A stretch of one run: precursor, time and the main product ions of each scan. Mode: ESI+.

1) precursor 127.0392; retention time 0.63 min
│ Mass │ Intensity │
│ 84.9594 │ 48 │
│ 102.9688 │ 4 │
│ 120.9816 │ 9 │
│ 121.9677 │ 5 │
│ 127.0407 │ 100 │

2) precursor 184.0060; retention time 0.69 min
│ Mass │ Intensity │
│ 92.0506 │ 5 │
│ 97.9716 │ 5 │
│ 116.9708 │ 7 │
│ 119.0175 │ 7 │
│ 122.0092 │ 7 │
│ 125.0863 │ 7 │
│ 129.8536 │ 5 │
│ 130.0399 │ 24 │
│ 131.9741 │ 10 │
│ 136.9868 │ 6 │
│ 141.9642 │ 14 │
│ 145.0060 │ 5 │
│ 159.9681 │ 25 │
│ 165.9994 │ 5 │
│ 171.0419 │ 6 │
│ 177.9601 │ 6 │
│ 179.9533 │ 12 │
│ 184.0063 │ 100 │

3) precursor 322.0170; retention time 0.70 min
│ Mass │ Intensity │
│ 114.0500 │ 10 │
│ 116.0004 │ 10 │
│ 146.0320 │ 9 │
│ 178.0705 │ 23 │
│ 209.9500 │ 10 │
│ 221.9482 │ 9 │
│ 239.9648 │ 15 │
│ 257.9767 │ 28 │
│ 267.0320 │ 10 │
│ 275.9855 │ 100 │
│ 293.9950 │ 54 │
│ 297.9596 │ 9 │
│ 298.9978 │ 20 │
│ 299.3370 │ 10 │
│ 300.0035 │ 18 │
│ 314.9792 │ 13 │
│ 316.9826 │ 11 │
│ 317.0061 │ 20 │

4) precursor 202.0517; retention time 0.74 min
│ Mass │ Intensity │
│ 91.0549 │ 3 │
│ 119.9752 │ 16 │
│ 122.0942 │ 100 │
│ 132.1013 │ 6 │
│ 132.1673 │ 3 │
│ 137.9729 │ 2 │
│ 140.1019 │ 11 │
│ 157.0190 │ 3 │
│ 161.0968 │ 2 │
│ 178.9738 │ 2 │
│ 198.1397 │ 4 │
│ 202.0509 │ 32 │

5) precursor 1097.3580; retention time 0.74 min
│ Mass │ Intensity │
│ 122.0944 │ 5 │
│ 197.0970 │ 3 │
│ 202.0520 │ 100 │
│ 203.0548 │ 8 │
│ 204.0482 │ 3 │
│ 220.0620 │ 18 │
│ 301.1566 │ 2 │
│ 381.1134 │ 74 │
│ 382.1169 │ 11 │
│ 383.1112 │ 9 │
│ 387.1091 │ 2 │
│ 560.1750 │ 60 │
│ 561.1777 │ 16 │
│ 562.1705 │ 11 │
│ 646.7003 │ 4 │
│ 739.2354 │ 16 │
│ 740.2383 │ 5 │
│ 741.2330 │ 4 │

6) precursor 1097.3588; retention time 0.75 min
│ Mass │ Intensity │
│ 122.0942 │ 6 │
│ 197.0958 │ 4 │
│ 202.0518 │ 100 │
│ 203.0547 │ 6 │
│ 204.0480 │ 4 │
│ 220.0623 │ 19 │
│ 381.1133 │ 86 │
│ 382.1160 │ 13 │
│ 383.1106 │ 10 │
│ 387.1112 │ 4 │
│ 512.0715 │ 4 │
│ 560.1747 │ 59 │
│ 561.1769 │ 14 │
│ 562.1722 │ 9 │
│ 646.6982 │ 6 │
│ 739.2364 │ 16 │
│ 740.2394 │ 5 │
│ 741.2314 │ 4 │

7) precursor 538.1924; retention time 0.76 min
│ Mass │ Intensity │
│ 83.0852 │ 100 │
│ 84.0876 │ 5 │
│ 180.0694 │ 48 │
│ 181.0710 │ 3 │
│ 182.0649 │ 2 │
│ 198.0805 │ 14 │
│ 277.0536 │ 6 │
│ 359.1312 │ 63 │
│ 360.1359 │ 10 │
│ 361.1307 │ 6 │

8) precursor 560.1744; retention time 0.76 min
│ Mass │ Intensity │
│ 83.0848 │ 6 │
│ 122.0945 │ 26 │
│ 123.0985 │ 4 │
│ 140.1044 │ 4 │
│ 170.9753 │ 3 │
│ 202.0519 │ 100 │
│ 203.0545 │ 10 │
│ 204.0483 │ 4 │
│ 220.0620 │ 36 │
│ 221.0654 │ 3 │
│ 268.9443 │ 4 │
│ 301.1567 │ 5 │
│ 346.0710 │ 6 │
│ 351.0235 │ 3 │
│ 381.1138 │ 33 │
│ 382.1152 │ 4 │
│ 383.1092 │ 3 │
│ 512.0700 │ 2 │

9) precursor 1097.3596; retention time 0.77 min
│ Mass │ Intensity │
│ 122.0946 │ 5 │
│ 197.0961 │ 5 │
│ 202.0518 │ 100 │
│ 203.0551 │ 7 │
│ 220.0620 │ 18 │
│ 381.1135 │ 86 │
│ 382.1163 │ 12 │
│ 383.1104 │ 8 │
│ 387.1110 │ 6 │
│ 557.1669 │ 6 │
│ 560.1747 │ 74 │
│ 561.1774 │ 16 │
│ 562.1731 │ 11 │
│ 646.6976 │ 10 │
│ 647.2010 │ 5 │
│ 647.6981 │ 6 │
│ 739.2361 │ 20 │
│ 740.2389 │ 6 │

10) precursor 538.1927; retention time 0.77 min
│ Mass │ Intensity │
│ 83.0853 │ 100 │
│ 84.0886 │ 6 │
│ 180.0694 │ 49 │
│ 181.0729 │ 4 │
│ 182.0646 │ 2 │
│ 198.0800 │ 15 │
│ 277.0540 │ 6 │
│ 359.1312 │ 63 │
│ 360.1335 │ 10 │
│ 361.1274 │ 6 │

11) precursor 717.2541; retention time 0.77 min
│ Mass │ Intensity │
│ 83.0852 │ 45 │
│ 84.0885 │ 2 │
│ 180.0694 │ 31 │
│ 181.0716 │ 2 │
│ 198.0802 │ 7 │
│ 277.0537 │ 3 │
│ 359.1313 │ 100 │
│ 360.1351 │ 16 │
│ 361.1290 │ 9 │
│ 538.1951 │ 3 │

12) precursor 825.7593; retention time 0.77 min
│ Mass │ Intensity │
│ 83.0853 │ 41 │
│ 268.9427 │ 16 │
│ 305.0309 │ 14 │
│ 333.0099 │ 10 │
│ 346.0698 │ 22 │
│ 350.0359 │ 20 │
│ 351.0220 │ 27 │
│ 433.0968 │ 20 │
│ 468.1379 │ 33 │
│ 469.1369 │ 13 │
│ 477.1462 │ 11 │
│ 494.0610 │ 9 │
│ 512.0716 │ 58 │
│ 557.1681 │ 100 │
│ 557.6688 │ 51 │
│ 558.1693 │ 40 │
│ 558.6727 │ 20 │
│ 594.1495 │ 16 │

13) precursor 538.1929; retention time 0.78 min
│ Mass │ Intensity │
│ 83.0851 │ 100 │
│ 84.0889 │ 7 │
│ 180.0693 │ 47 │
│ 181.0721 │ 3 │
│ 198.0812 │ 14 │
│ 277.0528 │ 6 │
│ 359.1308 │ 62 │
│ 360.1351 │ 9 │
│ 361.1282 │ 6 │

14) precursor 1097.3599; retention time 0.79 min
│ Mass │ Intensity │
│ 197.0957 │ 5 │
│ 202.0518 │ 100 │
│ 203.0544 │ 6 │
│ 220.0624 │ 17 │
│ 381.1133 │ 86 │
│ 382.1159 │ 12 │
│ 383.1107 │ 9 │
│ 387.1102 │ 6 │
│ 557.1669 │ 5 │
│ 560.1744 │ 71 │
│ 561.1764 │ 17 │
│ 562.1703 │ 11 │
│ 646.6973 │ 11 │
│ 647.2000 │ 6 │
│ 647.6964 │ 5 │
│ 739.2366 │ 18 │
│ 740.2370 │ 6 │
│ 741.2337 │ 5 │

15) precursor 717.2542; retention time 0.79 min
│ Mass │ Intensity │
│ 83.0852 │ 40 │
│ 84.0886 │ 3 │
│ 180.0694 │ 29 │
│ 181.0724 │ 2 │
│ 198.0807 │ 6 │
│ 277.0538 │ 3 │
│ 359.1314 │ 100 │
│ 360.1338 │ 16 │
│ 361.1287 │ 10 │
│ 538.1899 │ 3 │

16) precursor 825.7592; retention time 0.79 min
│ Mass │ Intensity │
│ 83.0853 │ 63 │
│ 180.0694 │ 18 │
│ 268.9444 │ 24 │
│ 305.0316 │ 21 │
│ 333.0083 │ 14 │
│ 346.0706 │ 25 │
│ 350.0372 │ 32 │
│ 351.0210 │ 54 │
│ 387.1125 │ 15 │
│ 433.0999 │ 26 │
│ 468.1395 │ 39 │
│ 512.0729 │ 80 │
│ 513.0710 │ 15 │
│ 557.1666 │ 100 │
│ 557.6678 │ 45 │
│ 558.1671 │ 59 │
│ 558.6668 │ 19 │
│ 594.1463 │ 20 │

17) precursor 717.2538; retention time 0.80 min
│ Mass │ Intensity │
│ 83.0852 │ 37 │
│ 180.0699 │ 27 │
│ 198.0795 │ 6 │
│ 277.0528 │ 3 │
│ 359.1316 │ 100 │
│ 360.1340 │ 15 │
│ 361.1283 │ 9 │
│ 538.1923 │ 2 │

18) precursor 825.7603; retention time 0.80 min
│ Mass │ Intensity │
│ 83.0850 │ 57 │
│ 180.0707 │ 16 │
│ 268.9430 │ 20 │
│ 305.0316 │ 17 │
│ 346.0714 │ 22 │
│ 350.0375 │ 23 │
│ 351.0222 │ 35 │
│ 429.9940 │ 16 │
│ 433.1010 │ 25 │
│ 468.1372 │ 31 │
│ 477.1385 │ 14 │
│ 512.0721 │ 68 │
│ 513.0751 │ 15 │
│ 557.1668 │ 100 │
│ 557.6690 │ 49 │
│ 558.1682 │ 64 │
│ 558.6696 │ 17 │
│ 594.1461 │ 20 │

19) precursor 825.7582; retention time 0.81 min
│ Mass │ Intensity │
│ 83.0851 │ 26 │
│ 268.9437 │ 10 │
│ 305.0313 │ 8 │
│ 346.0708 │ 11 │
│ 350.0361 │ 11 │
│ 351.0206 │ 18 │
│ 387.1098 │ 8 │
│ 433.1001 │ 11 │
│ 468.1361 │ 36 │
│ 469.1315 │ 10 │
│ 477.1406 │ 10 │
│ 512.0717 │ 28 │
│ 557.1678 │ 100 │
│ 557.6693 │ 51 │
│ 558.1671 │ 49 │
│ 558.6685 │ 19 │
│ 559.1646 │ 9 │
│ 594.1488 │ 10 │

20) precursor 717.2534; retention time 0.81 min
│ Mass │ Intensity │
│ 83.0853 │ 37 │
│ 84.0882 │ 3 │
│ 180.0695 │ 28 │
│ 181.0726 │ 2 │
│ 198.0808 │ 7 │
│ 277.0527 │ 3 │
│ 359.1310 │ 100 │
│ 360.1348 │ 15 │
│ 361.1289 │ 10 │
│ 538.1948 │ 3 │

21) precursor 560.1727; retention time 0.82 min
│ Mass │ Intensity │
│ 83.0849 │ 20 │
│ 122.0941 │ 36 │
│ 197.0968 │ 4 │
│ 202.0517 │ 100 │
│ 203.0566 │ 10 │
│ 204.0515 │ 3 │
│ 220.0629 │ 37 │
│ 268.9390 │ 4 │
│ 305.0331 │ 4 │
│ 346.0708 │ 9 │
│ 347.0687 │ 3 │
│ 351.0212 │ 5 │
│ 381.1125 │ 28 │
│ 382.1174 │ 5 │
│ 383.1116 │ 4 │
│ 387.1115 │ 6 │
│ 433.1013 │ 4 │
│ 512.0733 │ 5 │

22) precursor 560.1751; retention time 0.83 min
│ Mass │ Intensity │
│ 83.0853 │ 9 │
│ 122.0939 │ 18 │
│ 197.0938 │ 3 │
│ 202.0512 │ 100 │
│ 203.0548 │ 6 │
│ 204.0493 │ 5 │
│ 220.0624 │ 32 │
│ 301.1542 │ 5 │
│ 305.0342 │ 2 │
│ 346.0716 │ 7 │
│ 347.0696 │ 3 │
│ 381.1140 │ 32 │
│ 382.1158 │ 4 │
│ 383.1078 │ 4 │
│ 387.1100 │ 3 │
│ 388.1092 │ 3 │
│ 433.0970 │ 2 │
│ 512.0696 │ 4 │

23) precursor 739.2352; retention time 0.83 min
│ Mass │ Intensity │
│ 83.0860 │ 11 │
│ 122.0945 │ 26 │
│ 202.0515 │ 100 │
│ 203.0553 │ 8 │
│ 204.0488 │ 5 │
│ 220.0628 │ 24 │
│ 268.9421 │ 5 │
│ 350.0369 │ 5 │
│ 351.0214 │ 8 │
│ 381.1136 │ 87 │
│ 382.1161 │ 11 │
│ 383.1090 │ 10 │
│ 387.1087 │ 7 │
│ 468.1368 │ 15 │
│ 477.1425 │ 7 │
│ 512.0724 │ 9 │
│ 557.1699 │ 5 │
│ 560.1737 │ 12 │

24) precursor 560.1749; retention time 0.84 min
│ Mass │ Intensity │
│ 83.0850 │ 10 │
│ 119.9724 │ 3 │
│ 122.0937 │ 36 │
│ 140.1060 │ 3 │
│ 197.0952 │ 5 │
│ 202.0518 │ 100 │
│ 203.0552 │ 8 │
│ 204.0483 │ 5 │
│ 220.0620 │ 39 │
│ 268.9440 │ 4 │
│ 301.1597 │ 3 │
│ 305.0327 │ 3 │
│ 346.0724 │ 6 │
│ 381.1129 │ 30 │
│ 382.1162 │ 5 │
│ 383.1127 │ 3 │
│ 387.1118 │ 3 │
│ 512.0735 │ 5 │

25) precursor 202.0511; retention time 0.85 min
│ Mass │ Intensity │
│ 84.0097 │ 3 │
│ 119.9743 │ 8 │
│ 122.0714 │ 2 │
│ 122.0940 │ 100 │
│ 123.0971 │ 8 │
│ 140.0726 │ 5 │
│ 140.1054 │ 14 │
│ 202.0518 │ 28 │

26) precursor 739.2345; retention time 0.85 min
│ Mass │ Intensity │
│ 83.0856 │ 10 │
│ 122.0950 │ 19 │
│ 180.0683 │ 4 │
│ 202.0516 │ 100 │
│ 203.0552 │ 7 │
│ 204.0474 │ 5 │
│ 220.0635 │ 22 │
│ 351.0225 │ 8 │
│ 381.1131 │ 86 │
│ 382.1168 │ 15 │
│ 383.1083 │ 7 │
│ 387.1115 │ 9 │
│ 433.0941 │ 4 │
│ 468.1388 │ 11 │
│ 469.1355 │ 5 │
│ 512.0696 │ 9 │
│ 557.1645 │ 5 │
│ 560.1722 │ 11 │

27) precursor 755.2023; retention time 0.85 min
│ Mass │ Intensity │
│ 100.1116 │ 28 │
│ 152.9645 │ 17 │
│ 153.9474 │ 9 │
│ 170.9748 │ 14 │
│ 171.9597 │ 7 │
│ 188.9857 │ 20 │
│ 250.9328 │ 19 │
│ 268.9417 │ 42 │
│ 350.0375 │ 12 │
│ 351.0210 │ 32 │
│ 433.0994 │ 32 │
│ 434.1064 │ 7 │
│ 512.0789 │ 8 │
│ 576.1381 │ 16 │
│ 594.1495 │ 100 │
│ 595.1516 │ 25 │
│ 596.1484 │ 19 │
│ 617.1643 │ 6 │

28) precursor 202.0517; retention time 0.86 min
│ Mass │ Intensity │
│ 84.0810 │ 3 │
│ 119.9733 │ 20 │
│ 122.0931 │ 100 │
│ 123.0965 │ 6 │
│ 140.1036 │ 8 │
│ 141.1121 │ 4 │
│ 156.0958 │ 3 │
│ 188.1281 │ 4 │
│ 202.0531 │ 9 │

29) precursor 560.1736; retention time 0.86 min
│ Mass │ Intensity │
│ 83.0845 │ 12 │
│ 119.9704 │ 3 │
│ 122.0936 │ 29 │
│ 140.1057 │ 4 │
│ 197.0970 │ 3 │
│ 202.0515 │ 100 │
│ 203.0541 │ 7 │
│ 204.0479 │ 3 │
│ 220.0631 │ 31 │
│ 221.0629 │ 3 │
│ 268.9440 │ 4 │
│ 301.1554 │ 5 │
│ 346.0756 │ 4 │
│ 381.1140 │ 35 │
│ 382.1165 │ 4 │
│ 383.1111 │ 4 │
│ 387.1093 │ 4 │
│ 512.0673 │ 6 │

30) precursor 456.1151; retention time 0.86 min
│ Mass │ Intensity │
│ 135.9393 │ 30 │
│ 152.9647 │ 27 │
│ 153.9482 │ 13 │
│ 168.9393 │ 11 │
│ 170.9750 │ 44 │
│ 171.9601 │ 25 │
│ 186.9490 │ 15 │
│ 188.9862 │ 64 │
│ 189.9695 │ 19 │
│ 206.9998 │ 12 │
│ 268.9434 │ 66 │
│ 284.9145 │ 20 │
│ 333.0135 │ 10 │
│ 351.0219 │ 44 │
│ 366.9923 │ 13 │
│ 433.0991 │ 100 │
│ 434.1022 │ 18 │
│ 435.0980 │ 15 │

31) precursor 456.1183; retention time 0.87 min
│ Mass │ Intensity │
│ 83.0846 │ 11 │
│ 135.9384 │ 19 │
│ 152.9644 │ 10 │
│ 153.9476 │ 17 │
│ 170.9769 │ 35 │
│ 171.9612 │ 19 │
│ 188.9875 │ 38 │
│ 189.9711 │ 36 │
│ 250.9330 │ 9 │
│ 268.9417 │ 27 │
│ 284.9153 │ 18 │
│ 351.0205 │ 22 │
│ 390.0074 │ 10 │
│ 415.0872 │ 10 │
│ 433.0995 │ 100 │
│ 434.0986 │ 10 │
│ 435.1010 │ 11 │
│ 456.1121 │ 23 │

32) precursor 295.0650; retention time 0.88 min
│ Mass │ Intensity │
│ 99.0421 │ 7 │
│ 131.0686 │ 11 │
│ 137.0790 │ 14 │
│ 171.9619 │ 20 │
│ 172.0663 │ 10 │
│ 175.9845 │ 7 │
│ 189.9706 │ 7 │
│ 213.0672 │ 11 │
│ 218.0137 │ 14 │
│ 233.2076 │ 8 │
│ 254.0383 │ 11 │
│ 272.0114 │ 7 │
│ 272.0477 │ 99 │
│ 273.0529 │ 7 │
│ 274.0458 │ 18 │
│ 290.0596 │ 65 │
│ 293.1375 │ 9 │
│ 295.0627 │ 100 │

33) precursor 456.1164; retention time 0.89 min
│ Mass │ Intensity │
│ 135.9382 │ 11 │
│ 152.9662 │ 17 │
│ 153.9510 │ 18 │
│ 170.9761 │ 23 │
│ 171.9632 │ 19 │
│ 186.9460 │ 21 │
│ 188.9878 │ 23 │
│ 189.9709 │ 15 │
│ 204.9622 │ 9 │
│ 250.9305 │ 19 │
│ 268.9427 │ 17 │
│ 284.9136 │ 26 │
│ 351.0231 │ 46 │
│ 415.0939 │ 8 │
│ 433.0991 │ 100 │
│ 434.1058 │ 16 │
│ 435.1001 │ 15 │
│ 456.1140 │ 16 │

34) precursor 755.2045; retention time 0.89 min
│ Mass │ Intensity │
│ 100.1122 │ 29 │
│ 152.9645 │ 12 │
│ 170.9744 │ 18 │
│ 188.9861 │ 17 │
│ 189.9713 │ 9 │
│ 250.9334 │ 20 │
│ 268.9436 │ 37 │
│ 333.0118 │ 9 │
│ 350.0367 │ 11 │
│ 351.0222 │ 29 │
│ 433.1021 │ 26 │
│ 434.1029 │ 8 │
│ 512.0674 │ 13 │
│ 514.1946 │ 7 │
│ 576.1382 │ 12 │
│ 594.1523 │ 100 │
│ 595.1514 │ 24 │
│ 596.1454 │ 14 │

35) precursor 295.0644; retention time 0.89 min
│ Mass │ Intensity │
│ 115.0808 │ 9 │
│ 117.9328 │ 8 │
│ 118.0820 │ 7 │
│ 128.0684 │ 6 │
│ 153.9482 │ 5 │
│ 173.0968 │ 5 │
│ 175.9842 │ 6 │
│ 185.9625 │ 5 │
│ 189.9693 │ 7 │
│ 207.0700 │ 7 │
│ 236.0259 │ 16 │
│ 253.9798 │ 7 │
│ 254.0358 │ 8 │
│ 259.0469 │ 6 │
│ 272.0513 │ 100 │
│ 273.0103 │ 7 │
│ 273.0355 │ 9 │
│ 290.0597 │ 35 │

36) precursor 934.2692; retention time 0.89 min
│ Mass │ Intensity │
│ 100.1120 │ 25 │
│ 224.0333 │ 15 │
│ 250.9315 │ 23 │
│ 268.9439 │ 37 │
│ 333.0109 │ 15 │
│ 351.0230 │ 43 │
│ 432.1136 │ 19 │
│ 433.1004 │ 40 │
│ 512.0742 │ 23 │
│ 514.1976 │ 16 │
│ 532.2033 │ 16 │
│ 594.1492 │ 100 │
│ 595.1550 │ 22 │
│ 596.1486 │ 23 │
│ 666.1711 │ 16 │
│ 755.2021 │ 92 │
│ 756.2016 │ 26 │
│ 757.2001 │ 20 │

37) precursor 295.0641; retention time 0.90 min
│ Mass │ Intensity │
│ 135.9397 │ 14 │
│ 151.1518 │ 7 │
│ 153.9498 │ 9 │
│ 166.0003 │ 5 │
│ 166.0584 │ 6 │
│ 170.0188 │ 6 │
│ 180.0691 │ 7 │
│ 189.9641 │ 6 │
│ 236.0300 │ 36 │
│ 254.0414 │ 33 │
│ 267.0647 │ 6 │
│ 272.0466 │ 87 │
│ 273.0573 │ 13 │
│ 274.0446 │ 11 │
│ 290.0617 │ 65 │
│ 291.0623 │ 18 │
│ 293.0196 │ 11 │
│ 295.0657 │ 100 │

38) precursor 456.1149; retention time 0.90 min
│ Mass │ Intensity │
│ 83.0867 │ 9 │
│ 135.9403 │ 15 │
│ 152.9651 │ 25 │
│ 153.9476 │ 22 │
│ 170.9740 │ 46 │
│ 171.9592 │ 15 │
│ 186.9473 │ 32 │
│ 188.9880 │ 55 │
│ 189.9680 │ 23 │
│ 207.0007 │ 11 │
│ 250.9308 │ 11 │
│ 268.9420 │ 49 │
│ 270.9352 │ 9 │
│ 284.9084 │ 15 │
│ 286.9530 │ 15 │
│ 351.0215 │ 37 │
│ 415.0903 │ 11 │
│ 433.0998 │ 100 │

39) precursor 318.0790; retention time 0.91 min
│ Mass │ Intensity │
│ 83.0830 │ 12 │
│ 117.9264 │ 11 │
│ 135.9382 │ 14 │
│ 153.9499 │ 15 │
│ 169.0207 │ 12 │
│ 172.0444 │ 24 │
│ 217.0357 │ 7 │
│ 254.0360 │ 17 │
│ 255.0430 │ 7 │
│ 272.0476 │ 100 │
│ 273.0487 │ 8 │
│ 274.0438 │ 7 │
│ 290.0590 │ 58 │
│ 293.0235 │ 11 │
│ 295.0619 │ 71 │
│ 297.0681 │ 7 │
│ 311.0392 │ 19 │
│ 313.0735 │ 13 │

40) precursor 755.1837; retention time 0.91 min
│ Mass │ Intensity │
│ 100.1119 │ 36 │
│ 135.9377 │ 8 │
│ 152.9623 │ 17 │
│ 170.9749 │ 21 │
│ 188.9849 │ 16 │
│ 250.9309 │ 9 │
│ 268.9431 │ 44 │
│ 333.0114 │ 8 │
│ 350.0352 │ 9 │
│ 351.0195 │ 43 │
│ 433.0989 │ 25 │
│ 435.0937 │ 8 │
│ 512.0750 │ 11 │
│ 514.1880 │ 11 │
│ 576.1376 │ 20 │
│ 594.1476 │ 100 │
│ 595.1522 │ 29 │
│ 596.1448 │ 18 │

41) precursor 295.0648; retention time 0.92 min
│ Mass │ Intensity │
│ 135.9403 │ 16 │
│ 149.0977 │ 9 │
│ 166.0499 │ 10 │
│ 179.1465 │ 10 │
│ 184.8745 │ 9 │
│ 189.9689 │ 15 │
│ 191.9699 │ 11 │
│ 213.1232 │ 10 │
│ 234.0102 │ 11 │
│ 234.0776 │ 10 │
│ 271.0780 │ 9 │
│ 272.0496 │ 83 │
│ 273.0250 │ 11 │
│ 277.0778 │ 9 │
│ 290.0488 │ 14 │
│ 292.0552 │ 9 │
│ 293.2111 │ 9 │
│ 295.0659 │ 100 │

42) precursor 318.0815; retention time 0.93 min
│ Mass │ Intensity │
│ 135.9376 │ 7 │
│ 152.0174 │ 9 │
│ 153.9489 │ 12 │
│ 154.0345 │ 9 │
│ 170.0256 │ 10 │
│ 172.0447 │ 11 │
│ 189.9714 │ 8 │
│ 236.0265 │ 17 │
│ 254.0379 │ 28 │
│ 272.0482 │ 100 │
│ 277.0523 │ 7 │
│ 290.0596 │ 49 │
│ 293.0268 │ 11 │
│ 295.0609 │ 65 │
│ 296.0741 │ 9 │
│ 309.0222 │ 7 │
│ 312.0380 │ 9 │
│ 313.0747 │ 17 │

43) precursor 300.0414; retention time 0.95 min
│ Mass │ Intensity │
│ 135.9371 │ 16 │
│ 153.9535 │ 4 │
│ 171.9590 │ 10 │
│ 185.1648 │ 4 │
│ 189.9691 │ 6 │
│ 217.9619 │ 4 │
│ 218.0192 │ 12 │
│ 236.0250 │ 22 │
│ 237.0357 │ 5 │
│ 254.0402 │ 14 │
│ 255.0373 │ 4 │
│ 272.0483 │ 100 │
│ 273.0499 │ 10 │
│ 275.2622 │ 4 │
│ 277.0568 │ 8 │
│ 290.0559 │ 61 │
│ 291.0615 │ 8 │
│ 295.0639 │ 52 │

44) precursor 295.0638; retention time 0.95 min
│ Mass │ Intensity │
│ 83.0842 │ 13 │
│ 135.0853 │ 10 │
│ 135.9390 │ 7 │
│ 154.0301 │ 9 │
│ 188.0355 │ 9 │
│ 190.0747 │ 8 │
│ 236.0353 │ 12 │
│ 254.0350 │ 32 │
│ 259.0436 │ 19 │
│ 262.0544 │ 9 │
│ 272.0497 │ 100 │
│ 276.1442 │ 12 │
│ 277.0585 │ 22 │
│ 288.0589 │ 8 │
│ 290.0570 │ 38 │
│ 291.0294 │ 11 │
│ 292.0299 │ 10 │
│ 295.0637 │ 49 │

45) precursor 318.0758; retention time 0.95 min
│ Mass │ Intensity │
│ 83.0729 │ 9 │
│ 135.9400 │ 7 │
│ 188.0389 │ 14 │
│ 189.9529 │ 8 │
│ 195.0531 │ 8 │
│ 217.0346 │ 9 │
│ 218.0132 │ 12 │
│ 236.0255 │ 13 │
│ 254.0337 │ 21 │
│ 255.0392 │ 12 │
│ 272.0504 │ 100 │
│ 277.0527 │ 17 │
│ 290.0563 │ 35 │
│ 294.0175 │ 8 │
│ 295.0624 │ 73 │
│ 296.0651 │ 7 │
│ 311.0350 │ 14 │
│ 313.0686 │ 11 │

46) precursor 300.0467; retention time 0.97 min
│ Mass │ Intensity │
│ 117.9306 │ 5 │
│ 135.9403 │ 12 │
│ 153.9459 │ 8 │
│ 209.9044 │ 6 │
│ 217.9659 │ 6 │
│ 236.0274 │ 7 │
│ 238.0274 │ 4 │
│ 254.0387 │ 24 │
│ 272.0463 │ 100 │
│ 273.0543 │ 9 │
│ 274.0470 │ 12 │
│ 277.0620 │ 9 │
│ 290.0574 │ 43 │
│ 291.0644 │ 7 │
│ 292.0645 │ 6 │
│ 295.0638 │ 43 │
│ 296.0710 │ 12 │
│ 300.0506 │ 4 │

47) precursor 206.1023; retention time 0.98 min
│ Mass │ Intensity │
│ 118.0674 │ 22 │
│ 126.9872 │ 4 │
│ 130.0651 │ 3 │
│ 132.0805 │ 9 │
│ 142.0637 │ 3 │
│ 143.0747 │ 7 │
│ 144.0801 │ 9 │
│ 146.0606 │ 50 │
│ 147.0607 │ 6 │
│ 160.0908 │ 4 │
│ 170.0645 │ 8 │
│ 186.9498 │ 3 │
│ 187.7720 │ 3 │
│ 187.9245 │ 4 │
│ 188.0706 │ 100 │
│ 189.0696 │ 8 │
│ 190.0774 │ 4 │
│ 196.9956 │ 3 │

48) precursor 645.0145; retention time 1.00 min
│ Mass │ Intensity │
│ 237.9864 │ 59 │
│ 251.0245 │ 46 │
│ 279.0494 │ 50 │
│ 304.9185 │ 46 │
│ 307.9557 │ 50 │
│ 318.0685 │ 65 │
│ 335.9638 │ 70 │
│ 371.1285 │ 50 │
│ 403.1161 │ 100 │
│ 470.5667 │ 65 │
│ 476.0556 │ 61 │
│ 552.0864 │ 59 │
│ 558.0295 │ 57 │
│ 559.1268 │ 61 │
│ 587.6671 │ 78 │
│ 596.5067 │ 61 │
│ 604.1960 │ 59 │
│ 645.0067 │ 59 │

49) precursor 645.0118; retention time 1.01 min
│ Mass │ Intensity │
│ 123.0604 │ 91 │
│ 228.9832 │ 57 │
│ 365.0610 │ 57 │
│ 371.9232 │ 81 │
│ 398.0672 │ 57 │
│ 438.1024 │ 57 │
│ 458.3181 │ 62 │
│ 470.5587 │ 93 │
│ 478.2517 │ 79 │
│ 482.5361 │ 76 │
│ 495.5915 │ 81 │
│ 503.0558 │ 60 │
│ 515.5586 │ 98 │
│ 529.8983 │ 60 │
│ 530.6771 │ 74 │
│ 538.9728 │ 74 │
│ 561.5658 │ 100 │
│ 595.9001 │ 76 │

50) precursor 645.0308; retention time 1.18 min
│ Mass │ Intensity │
│ 140.0672 │ 63 │
│ 198.0188 │ 67 │
│ 239.0202 │ 48 │
│ 345.8575 │ 71 │
│ 389.2872 │ 75 │
│ 416.1662 │ 52 │
│ 430.9317 │ 100 │
│ 464.4440 │ 58 │
│ 497.1336 │ 58 │
│ 510.4400 │ 60 │
│ 517.8243 │ 60 │
│ 519.3391 │ 50 │
│ 525.7927 │ 65 │
│ 527.4793 │ 56 │
│ 539.3011 │ 52 │
│ 548.5526 │ 63 │
│ 610.8774 │ 52 │
│ 637.8825 │ 56 │

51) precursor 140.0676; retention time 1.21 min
│ Mass │ Intensity │
│ 79.0178 │ 7 │
│ 81.0185 │ 5 │
│ 96.0767 │ 8 │
│ 97.0647 │ 7 │
│ 99.0420 │ 11 │
│ 108.9618 │ 9 │
│ 113.9646 │ 6 │
│ 118.9718 │ 10 │
│ 121.0268 │ 7 │
│ 127.0503 │ 12 │
│ 138.0241 │ 12 │
│ 140.0684 │ 100 │

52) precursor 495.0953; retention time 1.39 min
│ Mass │ Intensity │
│ 84.8720 │ 14 │
│ 169.0627 │ 7 │
│ 183.0314 │ 11 │
│ 202.0465 │ 7 │
│ 209.0189 │ 15 │
│ 227.0275 │ 14 │
│ 245.0327 │ 27 │
│ 250.0191 │ 8 │
│ 263.1009 │ 8 │
│ 328.9021 │ 8 │
│ 360.9728 │ 16 │
│ 361.0065 │ 7 │
│ 361.0609 │ 100 │
│ 362.0606 │ 27 │
│ 384.0553 │ 8 │
│ 401.9761 │ 12 │
│ 413.0428 │ 8 │
│ 479.1632 │ 10 │

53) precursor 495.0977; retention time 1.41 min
│ Mass │ Intensity │
│ 165.0301 │ 7 │
│ 181.0873 │ 6 │
│ 187.9639 │ 7 │
│ 208.9396 │ 6 │
│ 214.9204 │ 6 │
│ 214.9952 │ 5 │
│ 226.9843 │ 11 │
│ 227.0200 │ 12 │
│ 245.0307 │ 24 │
│ 287.0604 │ 7 │
│ 324.3502 │ 5 │
│ 331.2226 │ 6 │
│ 354.9496 │ 9 │
│ 361.0602 │ 100 │
│ 362.0684 │ 8 │
│ 363.0700 │ 8 │
│ 429.4532 │ 9 │
│ 430.2870 │ 7 │

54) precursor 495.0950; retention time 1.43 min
│ Mass │ Intensity │
│ 107.0430 │ 8 │
│ 147.0165 │ 11 │
│ 166.0685 │ 8 │
│ 169.0113 │ 11 │
│ 227.0231 │ 20 │
│ 245.0362 │ 37 │
│ 249.0338 │ 9 │
│ 250.0174 │ 9 │
│ 287.0490 │ 16 │
│ 318.0846 │ 8 │
│ 329.0593 │ 9 │
│ 338.1991 │ 10 │
│ 343.0482 │ 8 │
│ 344.0591 │ 14 │
│ 348.9056 │ 10 │
│ 361.0630 │ 100 │
│ 363.0608 │ 8 │
│ 379.0250 │ 10 │

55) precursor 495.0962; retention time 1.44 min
│ Mass │ Intensity │
│ 202.0542 │ 7 │
│ 212.0615 │ 6 │
│ 225.0423 │ 7 │
│ 227.0240 │ 13 │
│ 245.0339 │ 36 │
│ 246.0407 │ 14 │
│ 264.0543 │ 6 │
│ 304.0103 │ 6 │
│ 343.0395 │ 21 │
│ 344.1488 │ 6 │
│ 351.0014 │ 8 │
│ 361.0591 │ 100 │
│ 362.0646 │ 25 │
│ 363.0588 │ 8 │
│ 369.0148 │ 7 │
│ 380.0229 │ 6 │
│ 423.2642 │ 7 │
│ 493.2972 │ 13 │

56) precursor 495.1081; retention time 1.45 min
│ Mass │ Intensity │
│ 112.0480 │ 11 │
│ 180.9946 │ 8 │
│ 201.0300 │ 8 │
│ 209.0070 │ 8 │
│ 239.2379 │ 9 │
│ 245.0318 │ 23 │
│ 246.0418 │ 10 │
│ 274.0032 │ 9 │
│ 308.9639 │ 9 │
│ 337.8734 │ 10 │
│ 361.0583 │ 100 │
│ 362.0662 │ 14 │
│ 364.0379 │ 8 │
│ 384.0766 │ 9 │
│ 386.8129 │ 9 │
│ 425.1707 │ 9 │
│ 432.0372 │ 9 │
│ 449.8799 │ 8 │

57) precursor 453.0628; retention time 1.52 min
│ Mass │ Intensity │
│ 162.0558 │ 20 │
│ 210.0447 │ 11 │
│ 218.0850 │ 11 │
│ 238.0419 │ 20 │
│ 246.0188 │ 12 │
│ 264.0186 │ 38 │
│ 266.2104 │ 9 │
│ 273.0215 │ 19 │
│ 273.9507 │ 11 │
│ 276.0215 │ 9 │
│ 282.0298 │ 100 │
│ 304.0230 │ 12 │
│ 349.7664 │ 9 │
│ 370.0558 │ 20 │
│ 409.0595 │ 9 │
│ 420.0928 │ 9 │
│ 421.0096 │ 11 │
│ 453.0589 │ 53 │

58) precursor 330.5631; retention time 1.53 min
│ Mass │ Intensity │
│ 149.0564 │ 14 │
│ 162.0545 │ 100 │
│ 190.0514 │ 13 │
│ 208.0620 │ 22 │
│ 210.0450 │ 16 │
│ 237.0446 │ 11 │
│ 238.0390 │ 13 │
│ 245.0551 │ 9 │
│ 246.0100 │ 11 │
│ 254.0335 │ 18 │
│ 256.0462 │ 18 │
│ 264.0219 │ 17 │
│ 265.0182 │ 10 │
│ 266.9853 │ 9 │
│ 281.9950 │ 11 │
│ 282.0287 │ 72 │
│ 300.0354 │ 22 │
│ 300.9927 │ 9 │

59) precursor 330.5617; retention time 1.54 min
│ Mass │ Intensity │
│ 116.0523 │ 8 │
│ 134.0595 │ 7 │
│ 162.0548 │ 100 │
│ 163.0565 │ 19 │
│ 164.0638 │ 8 │
│ 190.0512 │ 17 │
│ 208.0599 │ 23 │
│ 210.0451 │ 17 │
│ 220.0345 │ 8 │
│ 228.0569 │ 12 │
│ 238.0382 │ 23 │
│ 256.0505 │ 20 │
│ 259.0286 │ 7 │
│ 264.0199 │ 19 │
│ 282.0275 │ 58 │
│ 282.9192 │ 7 │
│ 300.0422 │ 34 │
│ 310.0261 │ 7 │

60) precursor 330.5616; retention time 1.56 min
│ Mass │ Intensity │
│ 134.0590 │ 6 │
│ 149.0611 │ 14 │
│ 162.0563 │ 100 │
│ 163.0566 │ 11 │
│ 190.0497 │ 35 │
│ 208.0613 │ 47 │
│ 210.0477 │ 9 │
│ 220.0309 │ 11 │
│ 238.0387 │ 9 │
│ 254.0277 │ 6 │
│ 256.0544 │ 10 │
│ 257.0548 │ 6 │
│ 264.0204 │ 19 │
│ 282.0298 │ 42 │
│ 283.0374 │ 9 │
│ 286.0239 │ 6 │
│ 300.0341 │ 7 │
│ 324.0499 │ 6 │

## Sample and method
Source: Homo sapiens
MS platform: impact
Preparation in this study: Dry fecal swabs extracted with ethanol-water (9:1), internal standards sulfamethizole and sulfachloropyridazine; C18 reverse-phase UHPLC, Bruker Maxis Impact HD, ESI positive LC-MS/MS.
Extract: ethanol-water (9:1)
Clinical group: healthy
Method: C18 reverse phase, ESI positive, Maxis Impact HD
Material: feces
Time: day 2
Study: Malawi Legume Study
